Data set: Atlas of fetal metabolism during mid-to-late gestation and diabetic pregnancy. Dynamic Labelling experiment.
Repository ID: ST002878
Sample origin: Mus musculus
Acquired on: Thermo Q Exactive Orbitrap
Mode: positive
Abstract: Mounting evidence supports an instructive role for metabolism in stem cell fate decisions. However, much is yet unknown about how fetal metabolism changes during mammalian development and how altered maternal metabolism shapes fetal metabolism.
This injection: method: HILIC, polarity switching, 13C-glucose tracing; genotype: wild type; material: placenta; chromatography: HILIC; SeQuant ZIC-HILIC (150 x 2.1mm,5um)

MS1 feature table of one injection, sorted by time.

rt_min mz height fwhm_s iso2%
16.63 199.0960 3.5e3 24 -
16.63 278.2016 3.3e3 24 -
16.68 423.9600 6.6e3 71 -
16.68 252.9278 5.5e3 55 -
16.68 110.0967 3.7e3 21 -
16.68 186.2214 3.5e3 54 -
16.68 92.0710 3.2e3 20 -
16.74 226.9040 1.3e4 106 -
16.74 382.8447 7.1e3 192 -
16.74 466.8274 7.0e3 159 -
16.74 572.7913 5.5e3 75 -
16.74 472.8343 4.2e3 51 -
16.74 588.7662 3.9e3 41 -
16.74 594.7729 3.9e3 55 -
16.74 203.1066 3.3e3 82 -
16.74 117.0911 2.9e3 27 -
16.80 180.9638 2.6e4 175 -
16.80 252.0246 1.9e4 175 -
16.80 317.9963 1.1e4 102 -
16.80 357.9887 1.1e4 71 -
16.80 240.9299 1.0e4 248 -
16.80 422.8378 7.5e3 162 -
16.80 388.8503 7.1e3 71 -
16.80 366.8690 7.1e3 116 -
16.80 130.9576 6.7e3 82 -
16.80 262.9121 4.5e3 116 -
16.80 288.8962 3.2e3 48 -
16.80 183.1379 2.9e3 41 -
16.85 362.8969 1.6e4 327 -
16.85 322.8785 1.2e4 136 -
16.85 362.0223 1.1e4 109 -
16.85 202.9334 9.2e3 119 -
16.85 528.8277 4.3e3 102 -
16.85 171.1013 3.9e3 92 -
16.85 172.1693 3.7e3 38 -
16.91 186.9117 1.6e4 106 -
16.91 266.8963 6.5e3 75 -
16.91 402.0148 5.9e3 89 -
16.91 193.1584 4.9e3 268 -
16.91 212.1278 4.4e3 44 -
16.91 375.1881 3.3e3 44 -
16.91 229.1990 3.2e3 41 -
16.91 264.8889 2.9e3 27 -
16.97 212.0810 1.3e4 88 -
16.97 488.8091 5.8e3 99 -
16.97 181.0970 3.6e3 21 -
16.97 137.0708 3.2e3 27 -
16.97 244.9450 3.1e3 31 -
16.97 209.0597 3.1e3 51 -
17.03 212.0778 8.3e3 65 -
17.03 284.9197 5.5e3 116 -
17.03 440.8736 4.4e3 17 -
17.03 96.0447 4.3e3 159 -
17.03 206.9430 3.9e3 41 -
17.03 213.0358 3.3e3 27 -
17.03 276.1872 2.6e3 21 -
17.08 296.0509 1.6e4 172 -
17.08 181.9386 8.5e3 58 -
17.08 277.1791 4.1e3 38 -
17.08 326.8806 3.8e3 99 -
17.08 118.0686 3.7e3 173 -
17.08 220.8967 3.5e3 17 -
17.08 108.0447 2.7e3 24 -
17.14 164.9299 2.1e4 162 -
17.14 266.9141 1.1e4 179 -
17.14 482.8021 4.2e3 109 -
17.14 280.8635 3.9e3 24 -
17.14 123.0666 3.6e3 102 -
17.14 124.0968 3.2e3 45 -
17.19 212.0330 4.2e4 317 -
17.19 142.9479 1.1e4 209 -
17.19 445.1187 3.7e3 37 -
17.19 185.9402 3.2e3 31 -
17.19 183.9392 3.1e3 17 -
17.25 400.8558 1.4e4 232 -
17.25 140.9589 6.2e3 252 -
17.25 467.9862 5.0e3 85 -
17.25 162.9532 4.9e3 159 -
17.25 206.0891 4.0e3 58 -
17.25 462.8557 3.5e3 51 -
17.25 113.0962 3.0e3 24 -
17.25 129.0909 3.0e3 34 -
17.31 542.8139 3.7e3 44 -
17.37 444.8455 9.7e3 189 -
17.37 300.8843 5.1e3 219 -
17.37 178.0351 2.3e3 17 -
17.42 566.7851 5.2e3 102 -
17.42 264.1587 3.1e3 20 -
17.42 103.0869 2.8e3 34 -
17.48 166.9747 2.6e4 245 -
17.48 292.8754 3.4e3 55 -
17.48 379.8731 3.3e3 51 -
17.48 83.0860 3.1e3 38 -
17.54 112.1163 6.7e3 81 -
17.54 112.0757 6.7e3 20 -
17.54 240.9179 4.5e3 136 -
17.54 164.9203 4.2e3 106 -
17.54 265.9178 3.7e3 68 -
17.54 209.1537 3.0e3 27 -
17.59 72.0814 3.7e4 74 -
